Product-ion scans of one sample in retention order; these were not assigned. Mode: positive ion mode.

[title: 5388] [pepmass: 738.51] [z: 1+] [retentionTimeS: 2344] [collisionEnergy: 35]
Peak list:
[597.46,100];
[598.51,33]

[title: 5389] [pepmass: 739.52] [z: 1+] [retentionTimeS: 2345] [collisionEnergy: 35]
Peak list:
[597.48,100];
[598.47,41];
[599.54,8];
[595.55,4]

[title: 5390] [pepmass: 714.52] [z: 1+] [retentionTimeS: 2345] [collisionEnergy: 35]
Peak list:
[573.48,100];
[574.58,35];
[696.42,34];
[534.25,6];
[601.53,5];
[695.82,4];
[602.66,2]

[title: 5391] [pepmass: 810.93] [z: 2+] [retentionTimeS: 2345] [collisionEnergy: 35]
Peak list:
[736.64,100];
[680.14,48];
[1164.58,22];
[737.56,21];
[666.12,19];
[722.65,17];
[681.06,16];
[788.15,15];
[1065.58,10];
[1165.55,9]

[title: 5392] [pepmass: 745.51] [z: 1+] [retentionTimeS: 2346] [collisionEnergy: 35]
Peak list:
[573.47,100];
[727.03,27];
[601.47,16];
[695.45,16];
[317.39,14];
[572.43,14];
[335.20,11];
[726.36,11];
[665.65,9];
[603.84,8]

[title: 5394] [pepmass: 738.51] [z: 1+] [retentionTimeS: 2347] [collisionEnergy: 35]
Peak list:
[597.50,100];
[598.62,39];
[595.39,2]

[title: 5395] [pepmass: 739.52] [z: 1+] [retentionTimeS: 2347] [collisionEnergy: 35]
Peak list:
[597.46,100];
[598.47,40];
[599.48,8];
[595.56,2]

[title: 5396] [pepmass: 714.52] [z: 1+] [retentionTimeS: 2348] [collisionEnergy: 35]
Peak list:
[573.46,100];
[574.54,31];
[696.33,28];
[534.47,6];
[601.47,4];
[600.30,4];
[602.47,2]

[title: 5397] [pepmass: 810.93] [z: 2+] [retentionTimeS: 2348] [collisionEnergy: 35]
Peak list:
[736.66,100];
[680.09,57];
[737.54,18];
[666.13,18];
[1164.56,17];
[788.23,16];
[681.09,15];
[722.56,14];
[1165.71,13];
[1221.61,12]

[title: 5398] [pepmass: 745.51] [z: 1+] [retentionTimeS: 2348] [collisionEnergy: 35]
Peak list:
[573.52,100];
[694.12,22];
[601.45,21];
[572.86,21];
[727.48,16];
[726.76,13];
[335.43,12];
[656.59,11];
[317.46,10];
[353.01,10]

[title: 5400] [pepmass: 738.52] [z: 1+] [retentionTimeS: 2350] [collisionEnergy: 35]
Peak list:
[597.52,100];
[598.55,33];
[595.59,3]

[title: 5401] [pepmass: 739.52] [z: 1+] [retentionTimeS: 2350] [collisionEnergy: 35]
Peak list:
[597.46,100];
[598.52,37];
[599.49,7];
[595.48,3]

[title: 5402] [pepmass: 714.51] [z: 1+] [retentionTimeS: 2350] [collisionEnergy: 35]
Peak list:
[573.44,100];
[574.48,41];
[696.51,31];
[601.61,6];
[534.48,5];
[695.89,5];
[600.47,2]

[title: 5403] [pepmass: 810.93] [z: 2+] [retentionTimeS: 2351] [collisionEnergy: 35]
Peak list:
[736.35,100];
[737.09,99];
[680.11,89];
[1164.64,34];
[666.15,31];
[722.63,21];
[681.01,19];
[1165.53,18];
[787.98,17];
[793.56,16]

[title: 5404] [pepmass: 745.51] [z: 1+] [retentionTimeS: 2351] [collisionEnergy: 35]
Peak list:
[573.40,100];
[727.21,29];
[572.40,27];
[601.45,11];
[335.28,11];
[647.19,10];
[602.44,9];
[317.29,8];
[313.33,6];
[427.56,6]

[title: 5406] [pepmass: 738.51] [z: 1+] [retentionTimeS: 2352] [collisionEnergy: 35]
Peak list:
[597.52,100];
[598.47,37];
[595.49,3]

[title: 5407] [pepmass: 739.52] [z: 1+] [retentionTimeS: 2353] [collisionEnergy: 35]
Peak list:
[597.45,100];
[598.52,39];
[599.54,7];
[595.47,3]

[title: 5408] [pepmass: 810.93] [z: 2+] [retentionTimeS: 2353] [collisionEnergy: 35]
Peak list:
[736.61,100];
[680.15,60];
[788.21,24];
[737.51,20];
[1164.56,19];
[666.17,16];
[722.68,14];
[1165.62,13];
[681.03,10];
[1221.62,9]

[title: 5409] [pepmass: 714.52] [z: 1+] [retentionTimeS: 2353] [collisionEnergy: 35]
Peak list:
[573.49,100];
[574.53,33];
[696.36,32];
[601.58,6];
[534.46,5];
[600.53,3];
[602.60,2]

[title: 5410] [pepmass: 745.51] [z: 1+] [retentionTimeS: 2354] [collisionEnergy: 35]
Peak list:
[573.57,100];
[572.42,20];
[603.66,20];
[728.39,18];
[727.61,18];
[726.95,18];
[693.82,16];
[335.48,12];
[712.46,12];
[317.26,12]

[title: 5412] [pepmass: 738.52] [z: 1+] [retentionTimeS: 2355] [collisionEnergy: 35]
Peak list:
[597.46,100];
[598.46,35];
[595.57,3]

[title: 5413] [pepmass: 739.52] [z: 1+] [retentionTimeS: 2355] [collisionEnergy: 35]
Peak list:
[597.53,100];
[598.52,34];
[599.46,7];
[595.68,2]

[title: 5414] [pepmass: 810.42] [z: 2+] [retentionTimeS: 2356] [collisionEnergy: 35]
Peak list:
[736.62,100];
[679.84,40];
[680.57,33];
[737.58,21];
[1164.64,20];
[1165.61,16];
[722.68,14];
[788.19,13];
[793.14,12];
[665.93,11]

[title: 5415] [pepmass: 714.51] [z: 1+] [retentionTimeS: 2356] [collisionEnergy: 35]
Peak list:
[573.49,100];
[574.51,35];
[696.37,29];
[601.56,9];
[534.26,4];
[600.57,4]

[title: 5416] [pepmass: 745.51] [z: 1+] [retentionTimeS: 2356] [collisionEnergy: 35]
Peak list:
[573.40,100];
[727.15,28];
[572.42,23];
[335.28,15];
[449.56,11];
[694.45,11];
[571.48,10];
[725.94,9];
[317.47,8];
[313.09,8]

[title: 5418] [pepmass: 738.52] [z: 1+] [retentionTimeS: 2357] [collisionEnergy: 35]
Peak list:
[597.49,100];
[598.47,30];
[595.46,3]

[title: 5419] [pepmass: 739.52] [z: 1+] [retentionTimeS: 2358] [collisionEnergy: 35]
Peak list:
[597.49,100];
[598.50,42];
[599.62,7];
[595.50,3]

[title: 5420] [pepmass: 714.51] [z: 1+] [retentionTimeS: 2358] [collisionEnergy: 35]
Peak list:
[573.42,100];
[574.48,36];
[696.30,25];
[601.58,6];
[534.44,5];
[600.64,4]

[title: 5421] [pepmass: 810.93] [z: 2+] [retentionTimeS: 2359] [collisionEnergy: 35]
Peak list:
[737.06,100];
[736.37,89];
[680.62,63];
[679.79,47];
[1164.55,29];
[722.67,29];
[1165.52,18];
[665.91,16];
[666.69,15];
[788.56,15]

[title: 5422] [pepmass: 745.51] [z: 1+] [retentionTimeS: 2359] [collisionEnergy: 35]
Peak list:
[573.39,100];
[694.08,19];
[727.32,15];
[726.43,9];
[695.42,7];
[602.53,7];
[571.94,6];
[608.54,5];
[574.38,5];
[469.51,5]

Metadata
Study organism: Solanum melongena
Acquired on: LTQ-FT (Thermo Fisher Scientific)
Run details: organism: Solanum melongena; cultivar: Senryounigou; tissue: fruit
Title: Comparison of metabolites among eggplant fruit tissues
